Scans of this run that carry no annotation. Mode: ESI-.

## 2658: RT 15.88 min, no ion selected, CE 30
STRONG: 100.932, 112.985, 130.942, 255.230, 279.233, 283.265, 459.330. MEDIUM: 59.012, 102.953, 127.000, 129.978, 141.016, 248.965, 256.236, 281.241, 284.264, 384.951, 460.325, 465.361, 493.364, 697.522, 698.533, 699.507, 711.555, 712.528, 725.525, 726.542, 740.518.

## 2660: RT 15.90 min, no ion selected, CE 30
STRONG: 100.934, 112.985, 130.945, 255.234, 283.266, 459.323. MEDIUM: 59.015, 99.009, 99.925, 102.958, 126.999, 199.168, 248.962, 256.238, 279.243, 281.249, 284.275, 316.952, 460.331, 465.333, 697.532, 698.524, 699.486, 711.531, 716.527, 725.524, 726.546, 744.557.

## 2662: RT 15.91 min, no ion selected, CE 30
STRONG: 100.932, 112.985, 130.944, 255.234, 281.248, 283.264, 459.329, 460.333, 716.534, 744.554. MEDIUM: 59.014, 101.930, 127.007, 199.168, 248.969, 279.230, 284.260, 461.347, 493.357, 697.522, 699.483, 700.517, 711.585, 717.532, 718.544, 725.495, 745.569, 784.529.

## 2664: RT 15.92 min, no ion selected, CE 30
STRONG: 100.935, 112.984, 130.943, 255.235, 281.247, 283.264, 459.325, 716.519, 717.531, 744.552, 784.524. MEDIUM: 59.015, 99.007, 126.999, 141.015, 180.971, 199.171, 248.966, 256.235, 279.236, 284.255, 460.320, 697.520, 698.504, 718.557, 745.575, 785.534, 818.594.

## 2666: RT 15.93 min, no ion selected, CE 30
STRONG: 59.013, 100.933, 112.988, 130.944, 255.229, 281.248, 283.265, 459.333, 716.526, 717.528, 744.557, 745.556. MEDIUM: 127.003, 129.975, 141.019, 248.963, 279.235, 282.255, 284.272, 460.335, 697.529, 711.550, 713.528, 718.522, 726.554, 746.533, 784.517, 804.596.

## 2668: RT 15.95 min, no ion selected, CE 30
STRONG: 100.936, 112.985, 126.998, 130.947, 255.232, 281.251, 283.266, 459.333, 716.527, 742.548, 743.547, 744.551. MEDIUM: 59.013, 89.025, 141.013, 256.242, 279.232, 282.250, 284.277, 460.329, 683.521, 697.515, 711.533, 717.531, 745.537, 770.560, 771.572, 784.509.

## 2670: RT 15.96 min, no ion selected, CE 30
STRONG: 100.937, 112.986, 130.945, 255.233, 281.248, 283.265, 459.335, 716.531, 717.542, 742.547, 743.562, 744.561. MEDIUM: 59.015, 127.002, 129.976, 141.016, 248.965, 256.242, 279.233, 282.253, 284.270, 403.262, 460.352, 493.342, 711.522, 745.555, 770.572, 811.539.

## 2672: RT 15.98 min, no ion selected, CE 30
STRONG: 112.985, 255.236, 281.249, 283.266, 742.541, 743.550, 744.547. MEDIUM: 59.014, 100.933, 127.001, 130.943, 141.013, 279.237, 282.248, 284.274, 459.340, 460.333, 465.356, 683.534, 699.508, 711.530, 712.546, 716.525, 717.542, 745.558, 770.573, 771.576, 810.528.

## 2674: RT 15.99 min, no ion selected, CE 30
STRONG: 112.985, 255.232, 281.249, 283.266, 459.320, 742.544, 743.560. MEDIUM: 59.014, 100.929, 127.003, 130.945, 180.980, 248.969, 256.233, 279.229, 284.271, 460.323, 479.350, 683.543, 684.561, 697.522, 711.524, 716.522, 744.546, 745.524, 770.571, 771.574, 810.534.

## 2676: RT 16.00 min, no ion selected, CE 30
STRONG: 112.985, 130.945, 255.233, 281.249, 283.265, 459.328, 742.545, 743.562, 770.577. MEDIUM: 59.012, 100.931, 127.003, 141.016, 180.978, 248.961, 279.235, 284.267, 451.342, 460.331, 479.338, 683.534, 711.544, 712.542, 716.561, 739.535, 744.568, 771.564, 810.531.

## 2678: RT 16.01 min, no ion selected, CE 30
STRONG: 100.933, 112.986, 130.942, 255.230, 281.247, 283.265, 459.326, 742.540, 743.543. MEDIUM: 59.017, 127.003, 129.974, 141.017, 180.974, 248.964, 256.231, 279.230, 460.319, 465.358, 479.364, 683.556, 684.551, 711.537, 712.529, 744.542, 770.565, 771.592, 810.524.

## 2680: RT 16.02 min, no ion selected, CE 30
STRONG: 100.934, 112.987, 130.946, 255.235, 279.233, 281.251, 283.261, 459.330, 460.341, 683.550, 711.538, 712.552, 726.533, 742.549, 743.542, 770.571. MEDIUM: 59.014, 127.001, 129.977, 248.968, 256.237, 282.250, 284.275, 684.549, 699.488, 744.546, 771.581, 810.530.

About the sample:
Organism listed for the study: Drosophila melanogaster
Mass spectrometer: Waters Xevo QTofMS
This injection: strain: w1118; age: 7 days; genotype: wild-type; sex: male; organism: Drosophila melanogaster
Dataset: Metabolomic analysis of lipt2 mutants in drosophila melanogaster
